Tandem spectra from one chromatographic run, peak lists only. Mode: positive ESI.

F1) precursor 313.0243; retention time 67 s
137.039[21] 159.120[21] 169.970[16] 185.217[16] 191.084[22] 219.024[65] 228.991[18] 237.220[16] 251.082[25] 255.992[23] 257.268[65] 265.123[20] 269.085[16] 275.095[19] 276.040[40] 282.983[17] 291.810[18] 293.187[100] 294.176[89] 295.062[30] 295.994[33] 297.852[24]

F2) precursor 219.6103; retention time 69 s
121.164[100] 132.963[45] 148.000[52] 159.111[45] 161.046[74] 173.928[46] 191.213[57] 194.904[44] 200.114[80] 201.025[77] 208.053[77] 210.772[64]

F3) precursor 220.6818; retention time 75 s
104.866[17] 107.039[17] 125.074[20] 132.957[26] 157.053[17] 161.038[21] 163.147[24] 173.138[28] 174.928[19] 191.020[100] 199.957[23] 201.067[100] 203.148[50] 209.817[22] 219.040[36]

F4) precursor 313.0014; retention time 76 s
109.139[24] 123.114[19] 151.113[15] 173.126[21] 183.147[13] 197.034[20] 199.163[21] 201.948[13] 219.055[33] 220.005[13] 227.170[17] 237.190[23] 241.134[14] 251.160[15] 255.905[15] 257.240[20] 276.136[24] 284.240[16] 293.157[77] 294.113[100] 295.114[52] 296.146[18]

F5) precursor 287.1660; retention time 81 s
107.077[7] 123.156[12] 147.055[8] 149.166[10] 159.089[13] 161.100[32] 163.079[11] 175.095[66] 189.137[13] 193.989[8] 203.135[19] 213.153[19] 215.101[7] 217.218[9] 227.220[8] 229.149[19] 243.228[9] 245.166[11] 258.108[13] 267.189[13] 268.143[13] 269.169[100]

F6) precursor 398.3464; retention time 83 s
145.080[42] 157.028[35] 161.048[48] 236.031[33] 253.148[50] 271.231[49] 283.137[30] 307.089[44] 308.132[27] 310.085[61] 327.278[62] 337.209[39] 338.149[28] 339.107[33] 352.091[29] 363.281[43] 364.352[45] 375.887[27] 378.354[49] 379.176[100] 380.179[59] 381.082[44]

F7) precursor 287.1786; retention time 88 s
123.155[17] 135.148[11] 145.120[9] 149.094[10] 161.075[32] 171.042[8] 175.072[56] 189.094[15] 191.165[8] 193.979[9] 203.134[33] 213.108[19] 225.027[9] 227.088[17] 229.195[11] 231.161[11] 241.226[9] 258.036[13] 259.234[18] 267.200[9] 267.989[10] 269.153[100]

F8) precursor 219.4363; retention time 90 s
120.896[41] 121.078[47] 145.098[54] 147.111[42] 157.165[78] 159.077[61] 183.096[87] 185.989[50] 189.158[77] 194.037[51] 199.144[100] 199.997[57] 201.106[56] 202.913[43] 203.136[68]

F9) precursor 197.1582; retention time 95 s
106.986[23] 134.973[16] 141.112[16] 177.101[100] 177.898[24] 179.959[36] 194.772[24]

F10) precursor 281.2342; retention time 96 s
123.120[16] 147.034[45] 149.032[42] 151.127[16] 163.163[17] 168.084[25] 177.099[22] 180.041[100] 191.049[24] 205.032[60] 207.972[18] 209.104[22] 219.014[33] 220.072[45] 221.069[16] 245.145[30] 247.276[36] 252.022[20] 261.032[15] 261.283[18] 262.180[21] 263.149[72]

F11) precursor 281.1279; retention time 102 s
119.154[21] 121.124[24] 137.096[34] 147.068[42] 149.002[63] 153.077[27] 163.074[23] 167.070[18] 180.024[100] 182.036[21] 204.974[61] 208.077[38] 209.143[29] 219.056[30] 220.074[72] 220.983[33] 243.172[19] 245.139[22] 261.134[91] 262.133[39] 263.028[55] 264.122[21]

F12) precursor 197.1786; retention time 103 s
108.959[66] 135.097[37] 136.182[48] 159.022[33] 177.103[100] 179.108[63]

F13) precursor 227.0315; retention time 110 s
109.085[12] 119.020[18] 137.115[11] 150.996[12] 155.090[14] 157.140[16] 161.209[12] 167.054[12] 179.017[18] 181.120[14] 182.190[13] 183.004[58] 183.184[26] 186.940[12] 189.155[14] 191.159[38] 201.985[12] 207.104[57] 208.116[28] 209.082[100] 210.119[14] 214.991[15]

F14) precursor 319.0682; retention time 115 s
211.076[30] 219.037[13] 231.042[8] 241.009[8] 247.081[5] 255.099[4] 265.075[11] 283.078[30] 299.166[24] 300.048[10] 301.089[100] 302.063[6]

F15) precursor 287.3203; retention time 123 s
135.178[17] 137.123[8] 147.167[8] 149.151[16] 159.083[11] 161.045[25] 173.156[13] 175.108[66] 187.133[13] 189.109[29] 193.981[19] 201.062[8] 203.158[36] 213.122[17] 231.165[8] 241.016[9] 267.125[9] 268.011[22] 268.867[13] 269.173[100] 270.107[13] 271.041[8]

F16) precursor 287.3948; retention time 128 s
123.071[13] 147.092[16] 149.112[11] 159.166[11] 161.106[25] 163.165[16] 173.157[11] 175.085[28] 189.132[17] 193.938[20] 199.178[14] 203.091[18] 213.173[24] 215.105[12] 226.884[9] 227.116[9] 229.115[7] 240.062[8] 243.111[8] 268.173[10] 269.186[100] 270.131[11]

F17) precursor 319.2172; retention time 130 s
181.011[9] 211.111[12] 212.133[9] 216.990[7] 219.044[71] 229.014[8] 231.076[25] 233.042[9] 247.028[8] 249.013[15] 257.101[13] 265.019[27] 267.022[13] 275.167[7] 283.109[53] 284.099[13] 287.143[7] 291.234[10] 299.114[66] 300.094[23] 301.079[100] 302.032[17]

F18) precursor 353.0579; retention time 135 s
214.997[5] 218.999[14] 255.998[4] 285.125[8] 294.894[4] 299.305[4] 305.093[5] 307.113[100] 308.071[5] 315.060[4] 316.929[5] 319.900[4] 333.271[8] 334.113[23] 335.050[10] 336.102[8] 337.073[7]

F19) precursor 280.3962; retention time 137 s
105.098[15] 135.082[14] 137.017[24] 149.037[49] 168.055[14] 180.080[46] 181.837[18] 195.079[30] 202.080[15] 204.971[85] 208.077[44] 218.983[70] 220.005[100] 223.066[35] 233.074[16] 243.187[16] 245.075[20] 247.163[18] 260.005[15] 261.108[64] 262.118[39] 263.118[39]

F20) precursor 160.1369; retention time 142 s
107.979[28] 135.803[13] 139.894[16] 141.953[100]

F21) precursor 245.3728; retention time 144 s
113.016[16] 120.034[88] 121.019[38] 135.053[17] 135.991[18] 147.165[28] 157.124[23] 159.043[18] 172.053[18] 185.113[15] 187.159[21] 195.928[22] 200.037[17] 203.923[24] 209.110[20] 215.044[26] 217.050[95] 225.069[42] 225.870[30] 226.212[67] 227.135[100] 228.979[52]

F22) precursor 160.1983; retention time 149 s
104.950[12] 113.959[16] 114.998[45] 132.068[15] 141.933[100] 142.866[15]

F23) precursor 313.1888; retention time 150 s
103.061[18] 139.097[17] 172.178[18] 178.144[21] 183.138[22] 219.031[100] 236.056[24] 251.942[16] 265.043[18] 267.177[26] 275.099[19] 276.116[17] 279.136[21] 281.804[15] 285.106[17] 290.892[18] 292.924[16] 293.290[59] 293.702[14] 294.196[51] 294.977[41] 310.320[23]

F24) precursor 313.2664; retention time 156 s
103.101[30] 109.048[49] 121.077[26] 135.107[46] 172.166[29] 193.111[36] 201.070[29] 219.229[25] 225.121[32] 237.129[42] 239.132[36] 243.146[32] 245.167[48] 256.060[37] 257.077[43] 266.017[31] 267.158[54] 276.101[40] 293.046[72] 294.211[86] 294.805[34] 295.169[100]

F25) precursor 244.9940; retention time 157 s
120.090[61] 133.057[16] 144.078[13] 153.022[13] 159.107[25] 166.867[13] 168.054[13] 172.980[20] 181.145[21] 181.922[13] 184.072[14] 185.002[15] 197.062[13] 198.088[13] 199.111[31] 215.107[100] 217.100[62] 225.075[39] 226.098[32] 227.048[85] 228.212[13] 242.959[13]

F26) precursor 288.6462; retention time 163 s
123.130[22] 135.107[9] 159.165[7] 161.077[26] 163.056[8] 165.120[6] 175.123[50] 176.082[9] 189.182[16] 199.104[17] 203.141[26] 211.070[40] 213.096[20] 217.115[12] 225.046[7] 227.225[7] 231.124[13] 241.089[14] 261.110[9] 269.200[100] 270.169[36] 271.069[58]

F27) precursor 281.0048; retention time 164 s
111.147[22] 121.109[23] 147.048[20] 149.044[54] 153.101[20] 180.068[78] 181.049[17] 182.074[18] 205.035[76] 206.966[30] 207.982[26] 218.992[65] 220.052[100] 221.027[18] 233.062[36] 243.236[26] 245.155[43] 249.080[19] 252.001[17] 261.104[62] 262.058[25] 263.233[48]

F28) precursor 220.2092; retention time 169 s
120.053[8] 159.061[15] 161.067[48] 190.023[13] 191.033[44] 195.816[17] 199.022[10] 201.099[39] 202.106[100] 203.099[12] 217.840[11]

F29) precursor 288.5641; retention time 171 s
121.116[5] 123.148[19] 149.121[8] 153.147[4] 161.106[8] 163.155[9] 175.098[41] 189.131[14] 199.160[5] 203.100[19] 204.032[5] 211.023[7] 213.125[9] 217.143[5] 230.161[5] 231.176[11] 259.238[6] 261.156[7] 269.205[100] 269.985[11] 270.197[10] 271.112[21]

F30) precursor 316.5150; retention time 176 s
102.132[100] 103.123[7] 123.121[29] 184.098[5] 297.054[4] 298.039[5] 299.019[11]

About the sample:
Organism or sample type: Fungi
MS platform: amaZon X
Preparation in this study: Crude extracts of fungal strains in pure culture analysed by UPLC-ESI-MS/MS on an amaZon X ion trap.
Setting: root endosphere isolate
Material: crude extract of pure fungal culture
Method: UPLC-ESI-MS/MS, amaZon X
Study: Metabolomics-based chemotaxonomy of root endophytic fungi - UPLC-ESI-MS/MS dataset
